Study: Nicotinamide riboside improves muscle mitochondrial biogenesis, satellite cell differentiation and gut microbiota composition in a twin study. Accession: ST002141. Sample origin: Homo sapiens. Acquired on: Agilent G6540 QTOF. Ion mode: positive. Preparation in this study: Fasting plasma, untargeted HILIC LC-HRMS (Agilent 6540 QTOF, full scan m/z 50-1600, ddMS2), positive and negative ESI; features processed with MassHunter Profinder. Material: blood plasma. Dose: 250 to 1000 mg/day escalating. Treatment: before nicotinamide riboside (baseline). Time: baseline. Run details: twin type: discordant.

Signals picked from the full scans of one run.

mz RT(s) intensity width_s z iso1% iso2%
211.171 716 5.0e2 8 - - -
245.194 717 6.2e2 11 - - -
206.137 717 5.4e2 10 - - -
214.181 717 9.0e2 20 - - -
116.070 717 5.3e2 10 - - -
283.172 717 4.7e2 10 - - -
195.185 718 9.0e2 17 - - -
484.409 718 6.1e2 9 - - -
238.190 718 6.0e2 4 - - -
224.131 719 8.4e2 6 - - -
396.330 719 6.0e2 7 - - -
280.239 719 5.9e2 11 - - -
272.258 719 4.7e2 23 - - -
197.129 719 3.9e2 6 - - -
213.144 719 8.4e2 18 - - -
223.216 719 5.5e2 8 - - -
256.227 719 3.8e2 13 - - -
340.283 720 4.5e2 6 - - -
318.024 720 4.3e2 7 - - -
211.144 720 4.0e2 7 - - -
170.153 720 3.9e2 14 - - -
255.206 720 6.3e2 7 - - -
181.169 720 5.8e2 10 - - -
153.139 720 5.5e2 12 - - -
393.319 720 4.4e2 6 - - -
359.096 721 4.4e2 4 - - -
227.207 721 4.2e2 5 - - -
172.096 722 8.3e2 9 - - -
244.264 722 5.0e2 13 - - -
182.138 722 4.5e2 5 - - -
128.107 722 4.4e2 20 - - -
224.173 722 4.0e2 3 - - -
138.102 722 5.5e2 19 - - -
200.201 722 4.6e2 16 - - -
383.399 722 4.4e2 6 - - -
225.192 722 4.3e2 14 - - -
528.425 722 4.2e2 6 - - -
379.316 722 3.7e2 6 - - -
145.077 723 6.3e2 9 - - -
147.981 723 5.8e2 6 - - -
198.157 723 5.1e2 4 - - -
508.544 723 4.0e2 52 - - -
169.085 723 4.0e2 4 - - -
227.173 723 1.8e3 22 - - -
239.149 723 1.1e3 14 - - -
440.378 723 4.8e2 8 - - -
283.177 723 4.8e2 7 - - -
133.077 724 7.1e2 3 - - -
542.426 724 4.9e2 20 - - -
107.069 724 4.2e2 4 - - -
394.168 725 5.6e2 4 - - -
309.296 725 7.7e2 6 - - -
141.102 725 5.5e2 7 - - -
155.117 725 5.2e2 22 - - -
157.169 725 4.9e2 11 - - -
228.230 725 4.7e2 9 - - -
153.100 725 4.7e2 7 - - -
300.288 725 4.1e2 13 - - -
340.261 725 4.1e2 14 - - -
227.154 726 1.3e3 6 1 21 -
290.284 726 5.7e2 11 - - -
183.101 726 4.2e2 7 - - -
255.159 726 4.1e2 5 - - -
306.280 726 4.1e2 4 - - -
235.134 726 4.1e2 4 - - -
267.203 726 4.0e2 9 - - -
216.195 726 5.8e2 11 - - -
312.159 726 5.1e2 15 - - -
297.241 726 4.9e2 11 - - -
406.203 726 4.1e2 20 - - -
176.144 727 6.9e2 8 - - -
279.160 727 5.8e2 22 - - -
251.184 727 5.6e2 12 - - -
422.349 727 5.4e2 20 - - -
394.315 727 4.2e2 12 - - -
171.149 728 7.4e2 14 - - -
164.142 728 6.5e2 17 - - -
171.100 728 4.1e2 5 - - -
496.340 729 5.3e2 12 - - -
256.228 729 4.8e2 5 - - -
528.432 729 3.9e2 6 - - -
59.060 729 3.7e2 4 - - -
181.169 730 6.5e2 7 - - -
123.055 730 6.2e2 7 - - -
288.250 730 5.4e2 5 - - -
410.350 730 5.1e2 5 - - -
121.088 730 5.0e2 13 - - -
226.120 730 3.9e2 7 - - -
234.096 730 7.6e2 10 - - -
312.156 730 6.3e2 7 - - -
208.169 730 6.0e2 15 - - -
243.205 730 5.7e2 7 - - -
318.026 730 4.6e2 18 - - -
252.206 730 4.6e2 9 - - -
318.316 730 3.8e2 6 - - -
315.113 730 3.8e2 8 - - -
319.288 730 3.8e2 3 - - -
380.299 730 3.8e2 4 - - -
408.331 731 6.2e2 13 - - -
218.075 731 4.5e2 4 - - -
